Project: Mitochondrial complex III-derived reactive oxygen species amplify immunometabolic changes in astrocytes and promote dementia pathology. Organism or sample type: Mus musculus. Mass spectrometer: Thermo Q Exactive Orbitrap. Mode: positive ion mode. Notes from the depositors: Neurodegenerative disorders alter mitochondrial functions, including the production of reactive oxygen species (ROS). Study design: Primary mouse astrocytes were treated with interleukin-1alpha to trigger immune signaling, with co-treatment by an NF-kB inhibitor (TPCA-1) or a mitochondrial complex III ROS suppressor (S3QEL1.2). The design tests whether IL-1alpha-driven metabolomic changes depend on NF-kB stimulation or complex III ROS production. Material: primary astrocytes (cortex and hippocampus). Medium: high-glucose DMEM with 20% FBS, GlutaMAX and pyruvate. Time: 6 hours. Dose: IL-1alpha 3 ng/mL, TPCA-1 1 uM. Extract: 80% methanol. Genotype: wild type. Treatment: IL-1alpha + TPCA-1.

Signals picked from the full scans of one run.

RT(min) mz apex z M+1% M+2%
2.98 332.242 8.5e4 1 27 -
2.98 207.081 4.9e4 - - -
2.98 256.130 3.5e4 - - -
3.01 193.002 5.2e4 - - -
3.05 124.024 8.9e4 - - -
3.07 142.948 3.3e4 - - -
3.11 181.108 6.9e4 - - -
3.11 216.124 4.9e4 - - -
3.11 178.097 4.1e4 - - -
3.11 229.119 4.1e4 - - -
3.11 141.102 3.9e4 - - -
3.13 120.055 6.8e4 - - -
3.13 211.119 4.1e4 - - -
3.13 235.130 3.9e4 - - -
3.13 241.203 3.5e4 - - -
3.15 81.025 2.3e5 - - -
3.15 184.060 6.7e4 - - -
3.15 184.030 3.7e4 - - -
3.15 112.539 3.6e4 - - -
3.17 203.038 6.2e4 - - -
3.20 219.098 1.4e5 - - -
3.20 202.108 1.1e5 - - -
3.20 206.103 6.7e4 - - -
3.20 192.124 6.6e4 - - -
3.20 204.123 4.7e4 - - -
3.20 120.043 4.7e4 - - -
3.20 174.077 3.8e4 - - -
3.20 245.062 3.8e4 - - -
3.20 228.124 3.7e4 - - -
3.20 161.011 3.4e4 - - -
3.24 96.048 2.7e5 - - -
3.24 243.064 1.4e5 - - -
3.24 239.025 9.7e4 - - -
3.24 204.035 7.6e4 - - -
3.24 142.050 3.9e4 - - -
3.26 121.047 7.3e4 - - -
3.26 79.040 7.0e4 - - -
3.26 229.227 4.8e4 - - -
3.26 184.181 4.1e4 - - -
3.26 79.035 3.9e4 - - -
3.28 101.003 4.9e4 - - -
3.30 123.050 6.9e4 - - -
3.30 89.071 4.3e4 - - -
3.30 117.102 4.0e4 - - -
3.34 135.055 5.3e4 - - -
3.34 112.075 4.8e4 - - -
3.34 123.091 4.6e4 - - -
3.34 75.055 3.5e4 - - -
3.39 119.060 5.0e4 - - -
3.41 115.050 5.6e4 - - -
3.41 186.185 4.7e4 - - -
3.43 94.032 2.0e5 - - -
3.43 79.029 1.8e5 - - -
3.43 164.082 1.0e5 - - -
3.43 123.050 9.1e4 - - -
3.45 124.024 8.3e4 - - -
3.45 124.052 8.1e4 - - -
3.45 107.967 5.4e4 - - -
3.47 136.062 3.2e5 - - -
3.47 80.948 8.6e4 - - -
3.47 123.051 7.2e4 - - -
3.49 74.060 2.9e5 - - -
3.49 123.060 7.8e4 - - -
3.56 336.289 3.9e4 - - -
3.60 150.058 3.4e4 - - -
3.65 215.157 3.9e4 - - -
3.71 167.092 1.4e5 - - -
3.76 260.185 2.2e5 1 14 -
3.89 188.092 4.3e4 - - -
3.98 245.099 1.7e5 1 9 -
3.98 223.117 1.2e5 - - -
4.00 240.144 5.7e4 - - -
4.04 126.102 9.3e4 - - -
4.07 170.072 7.3e4 - - -
4.11 258.169 3.4e4 - - -
4.13 170.075 7.7e4 - - -
4.15 214.087 9.0e4 - - -
4.17 134.060 3.8e5 1 10 -
4.17 124.076 9.2e4 - - -
4.17 196.077 6.3e4 - - -
4.20 171.078 5.7e4 - - -
4.28 304.211 7.5e4 1 20 -
4.33 374.170 6.2e4 1 22 -
4.33 302.196 3.7e4 - - -
4.39 79.029 2.4e5 - - -
4.39 272.185 9.9e4 - - -
4.39 120.055 8.9e4 - - -
4.43 207.081 7.1e4 - - -
4.46 148.097 2.3e5 1 8 -
4.46 399.026 1.8e5 1 25 -
4.46 170.096 1.4e5 - - -
4.46 456.985 3.5e4 - - -
4.48 440.053 4.7e4 - - -
4.50 459.085 8.1e4 1 37 -
4.50 168.065 5.8e4 - - -
4.50 415.000 3.5e4 - - -
4.52 590.463 6.3e4 - - -
4.59 142.086 5.2e4 - - -
4.61 167.048 4.3e5 - - -
4.61 151.097 1.2e5 - - -
